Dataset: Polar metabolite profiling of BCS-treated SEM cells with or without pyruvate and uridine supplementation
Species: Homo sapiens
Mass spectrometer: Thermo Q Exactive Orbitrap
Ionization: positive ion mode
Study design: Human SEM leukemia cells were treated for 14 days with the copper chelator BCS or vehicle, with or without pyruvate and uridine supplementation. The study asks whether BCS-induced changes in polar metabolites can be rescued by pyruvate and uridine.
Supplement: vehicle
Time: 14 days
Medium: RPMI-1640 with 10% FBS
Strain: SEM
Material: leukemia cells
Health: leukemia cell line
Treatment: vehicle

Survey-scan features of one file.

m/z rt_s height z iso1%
270.073 438 1.7e5 - -
307.112 438 1.3e5 - -
202.070 438 1.3e5 - -
433.106 438 1.3e5 - -
176.091 438 1.3e5 - -
171.076 438 1.1e5 - -
304.065 438 1.1e5 - -
447.052 438 9.1e4 - -
176.128 438 8.8e4 - -
434.332 438 8.6e4 - -
280.161 438 8.0e4 - -
137.071 438 5.1e4 - -
152.070 438 5.0e4 - -
179.106 438 4.8e4 - -
169.122 438 4.8e4 - -
330.007 438 4.2e4 - -
157.097 439 1.2e5 - -
202.180 439 1.1e5 - -
150.127 439 9.5e4 - -
441.101 439 8.2e4 - -
452.320 439 8.2e4 - -
463.087 439 7.7e4 - -
211.096 439 6.6e4 - -
198.185 439 5.2e4 - -
279.179 439 4.8e4 - -
310.221 439 4.2e4 - -
168.065 439 4.2e4 - -
442.097 441 3.3e5 - -
249.107 441 1.9e5 - -
424.087 441 1.1e5 - -
219.018 441 1.1e5 - -
778.507 441 9.8e4 - -
244.093 441 9.5e4 - -
138.091 441 9.0e4 - -
160.096 441 8.2e4 - -
229.081 441 7.9e4 - -
506.345 441 7.0e4 - -
115.094 441 6.7e4 - -
120.044 441 6.0e4 - -
326.252 441 5.9e4 - -
